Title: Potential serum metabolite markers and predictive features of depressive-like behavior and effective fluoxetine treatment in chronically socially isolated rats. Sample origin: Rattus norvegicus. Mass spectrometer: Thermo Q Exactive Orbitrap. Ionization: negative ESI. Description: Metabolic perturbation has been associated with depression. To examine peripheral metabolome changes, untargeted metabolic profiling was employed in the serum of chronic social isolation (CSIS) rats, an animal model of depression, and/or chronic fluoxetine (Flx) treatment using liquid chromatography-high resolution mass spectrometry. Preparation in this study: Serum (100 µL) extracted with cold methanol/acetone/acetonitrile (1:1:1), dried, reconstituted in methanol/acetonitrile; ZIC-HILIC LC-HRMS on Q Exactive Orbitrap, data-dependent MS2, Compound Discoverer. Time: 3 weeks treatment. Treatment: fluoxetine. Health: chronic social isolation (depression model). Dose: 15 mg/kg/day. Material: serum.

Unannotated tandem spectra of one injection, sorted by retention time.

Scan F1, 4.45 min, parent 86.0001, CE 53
dominant (25-100%):
86.0001
intermediate (5-25%):
59.9149, 64.1558, 72.1185, 83.1781

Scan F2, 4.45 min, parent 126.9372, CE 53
dominant (25-100%):
57.0040, 60.7109, 63.1191, 82.9466, 100.1833

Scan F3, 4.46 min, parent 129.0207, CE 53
dominant (25-100%):
56.6988, 58.8528, 61.6770, 85.0301, 116.0128

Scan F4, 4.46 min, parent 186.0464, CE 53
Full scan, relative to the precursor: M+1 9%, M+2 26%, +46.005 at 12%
dominant (25-100%):
91.9765, 114.0257, 186.0466
intermediate (5-25%):
146.8578, 148.9771

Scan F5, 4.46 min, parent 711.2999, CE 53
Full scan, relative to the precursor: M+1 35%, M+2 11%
dominant (25-100%):
79.9579, 499.2943
intermediate (5-25%):
50.9687, 68.0602, 80.9654, 91.9735, 498.2917, 516.9752, 541.2468, 625.2538, 675.8587

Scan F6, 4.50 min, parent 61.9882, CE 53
dominant (25-100%):
61.9883

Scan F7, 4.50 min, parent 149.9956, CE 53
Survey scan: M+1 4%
dominant (25-100%):
91.9765, 149.9957

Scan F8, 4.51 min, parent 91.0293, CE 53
dominant (25-100%):
78.6494, 91.0294
intermediate (5-25%):
60.8053

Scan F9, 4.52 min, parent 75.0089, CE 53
dominant (25-100%):
62.8422, 75.0089
intermediate (5-25%):
58.6070

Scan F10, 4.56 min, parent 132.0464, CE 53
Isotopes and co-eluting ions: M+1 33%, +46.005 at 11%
dominant (25-100%):
57.6159, 67.7899, 84.5400, 112.3083, 132.0471

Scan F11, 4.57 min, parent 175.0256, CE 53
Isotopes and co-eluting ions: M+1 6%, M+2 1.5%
dominant (25-100%):
136.9981, 142.1324, 144.1892, 150.9808, 162.9682

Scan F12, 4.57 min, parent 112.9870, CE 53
dominant (25-100%):
68.9958, 69.0347, 91.9749
intermediate (5-25%):
55.5158, 58.5489, 71.5957, 81.4771, 86.2522, 88.8208, 89.7281

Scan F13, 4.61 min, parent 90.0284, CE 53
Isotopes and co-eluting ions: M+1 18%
dominant (25-100%):
90.0285
minor (0-5%):
52.0109, 61.6936, 65.9344, 70.3343, 71.5321

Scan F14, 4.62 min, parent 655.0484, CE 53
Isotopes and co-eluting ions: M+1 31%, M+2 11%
dominant (25-100%):
63.9967, 79.9578, 91.9759, 212.0034, 234.8532

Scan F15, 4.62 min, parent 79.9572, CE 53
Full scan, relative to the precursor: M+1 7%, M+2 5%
dominant (25-100%):
79.9577
minor (0-5%):
57.2004, 63.4294, 63.8997

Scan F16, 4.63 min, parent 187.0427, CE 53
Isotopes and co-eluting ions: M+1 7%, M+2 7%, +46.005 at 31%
dominant (25-100%):
115.0223, 187.0431
intermediate (5-25%):
60.5548, 64.1458, 65.8670, 67.6732, 68.2522, 79.5801

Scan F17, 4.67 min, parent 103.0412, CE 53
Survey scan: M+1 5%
dominant (25-100%):
57.0345, 59.0137, 73.0298, 103.0414
intermediate (5-25%):
59.9730

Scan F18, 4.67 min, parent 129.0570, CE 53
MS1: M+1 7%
dominant (25-100%):
56.0208, 65.5038, 68.3540, 84.2525, 87.3770, 108.7449, 110.8680

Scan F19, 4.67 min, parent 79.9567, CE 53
dominant (25-100%):
79.9578
minor (0-5%):
51.0041, 54.4104, 66.6878, 68.1674, 74.3811

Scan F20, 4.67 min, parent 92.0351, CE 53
dominant (25-100%):
78.5914, 87.0538, 92.0353
intermediate (5-25%):
55.3916

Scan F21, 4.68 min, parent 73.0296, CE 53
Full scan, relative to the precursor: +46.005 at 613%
dominant (25-100%):
73.0298
intermediate (5-25%):
63.4477

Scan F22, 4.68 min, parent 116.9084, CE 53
dominant (25-100%):
73.0297, 99.9265
intermediate (5-25%):
59.8927

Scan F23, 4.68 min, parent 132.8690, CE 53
dominant (25-100%):
91.9728, 132.8695
intermediate (5-25%):
85.9719

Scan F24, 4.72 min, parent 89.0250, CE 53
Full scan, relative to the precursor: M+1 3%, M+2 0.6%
dominant (25-100%):
89.0251
minor (0-5%):
71.0140, 87.0094

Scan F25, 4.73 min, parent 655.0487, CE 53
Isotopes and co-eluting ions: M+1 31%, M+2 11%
dominant (25-100%):
79.9579, 91.9737, 129.0379, 137.1152, 227.8062, 366.0983, 453.8306, 491.1977

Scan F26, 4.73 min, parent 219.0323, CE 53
dominant (25-100%):
101.0063, 131.0169, 219.0325
intermediate (5-25%):
59.3163, 63.3045, 63.6482, 68.2411, 73.7189, 97.1660, 153.6652

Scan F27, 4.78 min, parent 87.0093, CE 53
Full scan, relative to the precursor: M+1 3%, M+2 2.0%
dominant (25-100%):
87.0095
intermediate (5-25%):
50.9199, 59.0139, 66.9601

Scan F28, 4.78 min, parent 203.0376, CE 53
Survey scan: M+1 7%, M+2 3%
dominant (25-100%):
115.0222, 203.0376
intermediate (5-25%):
50.0548, 129.9179, 154.1634

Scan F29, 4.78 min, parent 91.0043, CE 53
dominant (25-100%):
51.9281, 57.5781, 63.1075, 67.7128, 73.7435

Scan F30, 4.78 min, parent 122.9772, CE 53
dominant (25-100%):
79.9576, 122.9771
intermediate (5-25%):
94.9816, 98.0773

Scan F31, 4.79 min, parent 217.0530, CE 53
dominant (25-100%):
93.0355, 115.0220, 137.0256, 217.0539
intermediate (5-25%):
113.1423, 140.0166

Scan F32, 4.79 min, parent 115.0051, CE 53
dominant (25-100%):
55.5970, 56.1362, 65.0223, 65.1668, 65.9074, 78.3154, 90.5056, 91.9774, 100.1976

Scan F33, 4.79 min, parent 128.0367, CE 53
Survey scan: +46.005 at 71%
dominant (25-100%):
56.0662, 62.4500, 64.9548, 65.8495, 66.7562, 67.2888, 80.5709, 128.0367

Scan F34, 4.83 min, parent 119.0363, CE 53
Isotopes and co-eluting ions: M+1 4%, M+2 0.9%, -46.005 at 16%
dominant (25-100%):
72.9933, 75.0091, 119.0363
intermediate (5-25%):
55.0187, 101.0253

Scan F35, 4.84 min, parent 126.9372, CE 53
dominant (25-100%):
77.0150, 82.9470, 84.0710

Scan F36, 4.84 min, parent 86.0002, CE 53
dominant (25-100%):
86.0003
intermediate (5-25%):
51.8366

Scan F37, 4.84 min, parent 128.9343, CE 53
dominant (25-100%):
50.7567, 62.0833, 70.0855, 72.3014, 101.8191, 104.4818, 110.5962

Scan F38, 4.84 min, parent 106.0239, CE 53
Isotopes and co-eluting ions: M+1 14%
dominant (25-100%):
53.7122, 66.5535, 68.2036, 98.4476, 101.0208, 106.0241

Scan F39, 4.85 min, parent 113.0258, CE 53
dominant (25-100%):
68.9958, 69.0346
intermediate (5-25%):
65.6258, 109.3830

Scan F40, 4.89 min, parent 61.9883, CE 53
dominant (25-100%):
61.9883

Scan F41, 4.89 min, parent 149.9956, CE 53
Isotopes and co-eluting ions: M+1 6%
dominant (25-100%):
57.7677, 60.5901, 60.8022, 83.3877, 91.9765, 95.1901, 149.9952

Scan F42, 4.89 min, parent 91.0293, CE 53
dominant (25-100%):
53.0045, 61.0764, 82.4490, 91.0295

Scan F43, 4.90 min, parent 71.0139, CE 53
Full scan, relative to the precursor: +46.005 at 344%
dominant (25-100%):
71.0140

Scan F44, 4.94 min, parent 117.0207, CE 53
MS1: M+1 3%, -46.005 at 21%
dominant (25-100%):
73.0298, 91.9742, 99.9268, 101.9409

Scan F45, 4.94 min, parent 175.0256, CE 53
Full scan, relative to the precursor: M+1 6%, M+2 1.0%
dominant (25-100%):
87.0097, 88.0129, 91.9742, 147.0828

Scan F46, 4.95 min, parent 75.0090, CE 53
dominant (25-100%):
75.0090
intermediate (5-25%):
62.7275

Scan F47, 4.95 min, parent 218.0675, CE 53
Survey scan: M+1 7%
dominant (25-100%):
67.0613, 128.0364, 189.9409, 190.9782, 200.0867

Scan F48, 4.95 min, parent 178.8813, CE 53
dominant (25-100%):
57.9754, 91.9732, 91.9779, 98.0660, 117.1245, 125.0495

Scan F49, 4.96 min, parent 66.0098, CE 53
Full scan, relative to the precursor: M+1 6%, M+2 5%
dominant (25-100%):
66.0097
minor (0-5%):
50.7545, 51.2764

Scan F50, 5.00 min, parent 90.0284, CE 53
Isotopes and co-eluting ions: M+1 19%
dominant (25-100%):
90.0284
minor (0-5%):
52.6599, 54.3536, 63.1820, 77.5525

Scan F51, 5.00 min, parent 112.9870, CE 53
dominant (25-100%):
68.9957
intermediate (5-25%):
50.7525, 55.6781, 69.0346, 85.0303, 102.3338

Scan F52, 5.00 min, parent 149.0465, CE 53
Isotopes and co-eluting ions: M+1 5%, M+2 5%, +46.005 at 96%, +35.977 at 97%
dominant (25-100%):
51.2539, 56.5628, 58.4511, 61.2331, 62.2071, 68.9651, 88.3403, 88.8399, 89.0248, 90.2424, 90.4023, 149.0462

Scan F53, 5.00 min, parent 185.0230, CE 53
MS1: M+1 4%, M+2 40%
dominant (25-100%):
50.7644, 55.0142, 55.2108, 62.0392, 63.4565, 176.4937

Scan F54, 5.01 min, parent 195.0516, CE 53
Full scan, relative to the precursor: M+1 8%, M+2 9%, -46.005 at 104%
dominant (25-100%):
64.6114, 72.2780, 148.3065

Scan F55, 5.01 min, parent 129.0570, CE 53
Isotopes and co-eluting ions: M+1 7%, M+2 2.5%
dominant (25-100%):
57.8239, 58.0299, 67.3363, 88.0409, 91.9734, 98.8004

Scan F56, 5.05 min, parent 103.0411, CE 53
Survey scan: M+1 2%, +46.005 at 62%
dominant (25-100%):
57.0344, 59.0137, 103.0415
intermediate (5-25%):
64.0836, 70.9446, 73.0293, 84.8818

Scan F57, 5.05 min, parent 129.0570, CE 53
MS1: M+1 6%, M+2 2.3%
dominant (25-100%):
91.9754, 96.1254, 120.1174, 129.0571

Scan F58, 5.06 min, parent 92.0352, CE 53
dominant (25-100%):
92.0353
intermediate (5-25%):
51.8975, 57.9651, 70.9543, 88.1190

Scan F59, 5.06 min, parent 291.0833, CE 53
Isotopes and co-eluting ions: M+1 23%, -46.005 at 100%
dominant (25-100%):
50.9063, 66.9583, 111.8993, 156.8410, 194.0035, 245.0780

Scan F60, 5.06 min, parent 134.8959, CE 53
dominant (25-100%):
91.9741, 99.9268, 132.1661, 134.8958

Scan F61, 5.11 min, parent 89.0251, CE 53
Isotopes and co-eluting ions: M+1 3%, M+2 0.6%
dominant (25-100%):
89.0250
minor (0-5%):
71.0138, 87.0090

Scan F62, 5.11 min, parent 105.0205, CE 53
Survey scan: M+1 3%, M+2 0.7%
dominant (25-100%):
72.9933, 75.0091, 105.0206
intermediate (5-25%):
59.0137

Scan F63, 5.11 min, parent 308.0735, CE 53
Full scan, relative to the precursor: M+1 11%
dominant (25-100%):
61.9883
intermediate (5-25%):
73.0499, 140.8890, 160.0395, 175.0739, 214.7708, 216.0494

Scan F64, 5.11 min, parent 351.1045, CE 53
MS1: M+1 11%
dominant (25-100%):
105.0208, 204.1672, 235.0751, 255.1413, 310.9431, 314.1096

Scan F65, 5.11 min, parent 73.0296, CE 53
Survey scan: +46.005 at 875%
dominant (25-100%):
51.0955, 54.5149, 59.7261, 63.5999, 64.9765, 70.2482, 73.0296

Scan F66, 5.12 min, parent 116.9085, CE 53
dominant (25-100%):
73.0297, 91.9761, 99.9269

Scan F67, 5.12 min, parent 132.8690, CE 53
dominant (25-100%):
51.5120, 59.6680, 69.3836, 69.6689, 74.8547, 91.9737, 132.8695

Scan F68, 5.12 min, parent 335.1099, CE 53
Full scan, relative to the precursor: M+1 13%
dominant (25-100%):
51.5835, 57.1366, 74.2744, 80.7027, 89.0251, 89.2997, 91.9746, 108.5804, 155.6223, 190.7368

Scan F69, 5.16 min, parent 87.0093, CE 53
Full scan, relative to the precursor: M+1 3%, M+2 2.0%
dominant (25-100%):
87.0094
intermediate (5-25%):
52.0636, 80.6068, 83.8651, 84.2007

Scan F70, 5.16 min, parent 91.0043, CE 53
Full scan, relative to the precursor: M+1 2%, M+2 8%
dominant (25-100%):
51.2527, 51.5135, 52.1032, 80.8468

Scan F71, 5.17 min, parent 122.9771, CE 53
dominant (25-100%):
79.9576, 122.9771
intermediate (5-25%):
94.9815
minor (0-5%):
59.0232, 91.9741, 93.8894

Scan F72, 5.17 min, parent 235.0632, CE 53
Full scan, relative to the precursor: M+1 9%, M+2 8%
dominant (25-100%):
129.0379, 147.0481, 235.0643
intermediate (5-25%):
61.0101, 74.9182, 101.9385, 114.8475, 120.8487

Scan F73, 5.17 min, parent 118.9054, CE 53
dominant (25-100%):
72.9932, 75.0090
intermediate (5-25%):
73.0299, 91.9708

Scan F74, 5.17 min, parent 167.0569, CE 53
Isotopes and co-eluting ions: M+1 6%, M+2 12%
dominant (25-100%):
57.1674, 69.6936, 106.8225, 126.7706, 146.5382

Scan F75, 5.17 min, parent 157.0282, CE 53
dominant (25-100%):
100.1440, 104.4524, 117.6509, 128.2398

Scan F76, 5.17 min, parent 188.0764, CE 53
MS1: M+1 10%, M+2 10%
dominant (25-100%):
58.0295, 91.9760, 108.0469, 138.8967, 146.0661, 188.0760

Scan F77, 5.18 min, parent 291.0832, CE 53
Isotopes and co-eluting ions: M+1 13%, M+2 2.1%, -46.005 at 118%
dominant (25-100%):
79.9578, 91.9716, 91.9766, 147.8959, 229.9537

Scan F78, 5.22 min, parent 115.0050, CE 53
dominant (25-100%):
51.6662, 71.0138, 76.3826, 83.7187, 96.5664

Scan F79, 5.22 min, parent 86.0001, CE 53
dominant (25-100%):
86.0001
intermediate (5-25%):
53.0572, 58.9867, 59.0249

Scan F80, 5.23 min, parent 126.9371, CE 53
dominant (25-100%):
50.0853, 63.2907, 82.9461, 93.2180, 105.1685, 111.7651

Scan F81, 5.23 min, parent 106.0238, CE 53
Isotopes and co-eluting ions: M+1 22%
dominant (25-100%):
106.0240
intermediate (5-25%):
73.9966, 76.0128, 77.8820, 80.0414, 86.1160, 91.9736

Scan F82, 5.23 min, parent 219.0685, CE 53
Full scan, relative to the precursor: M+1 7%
dominant (25-100%):
91.9770, 115.0222, 129.0379, 219.0688
intermediate (5-25%):
63.9340, 147.8269

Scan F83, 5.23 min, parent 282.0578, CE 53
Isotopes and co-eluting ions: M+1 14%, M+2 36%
dominant (25-100%):
88.7835, 91.9746, 111.2025, 204.4721, 213.6997

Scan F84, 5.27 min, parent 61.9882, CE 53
dominant (25-100%):
61.9883

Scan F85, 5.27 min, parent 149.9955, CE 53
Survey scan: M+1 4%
dominant (25-100%):
50.8948, 55.4071, 55.7661, 69.6970, 135.4865, 143.9353, 149.9958

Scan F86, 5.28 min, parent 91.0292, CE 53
dominant (25-100%):
64.8811, 66.8532, 67.2698, 70.9900, 88.7290, 88.9362, 91.0295

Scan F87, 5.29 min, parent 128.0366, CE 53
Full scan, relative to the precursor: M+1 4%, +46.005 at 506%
dominant (25-100%):
107.6154, 116.7534, 122.4880, 128.0367

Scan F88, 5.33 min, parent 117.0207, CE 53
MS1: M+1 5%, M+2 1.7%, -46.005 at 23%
dominant (25-100%):
73.0296, 99.9268
intermediate (5-25%):
55.0186, 71.0505

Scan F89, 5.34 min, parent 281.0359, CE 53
dominant (25-100%):
67.0792, 91.9742, 183.0267, 238.2921

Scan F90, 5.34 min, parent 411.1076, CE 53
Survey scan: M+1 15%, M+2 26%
dominant (25-100%):
60.4341, 103.1199, 182.6118, 197.4773, 375.1317

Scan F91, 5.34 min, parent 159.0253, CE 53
dominant (25-100%):
54.3893, 59.3732, 64.5436, 71.4601, 74.0846, 76.3686, 78.6926, 91.9753, 126.7000, 148.5354
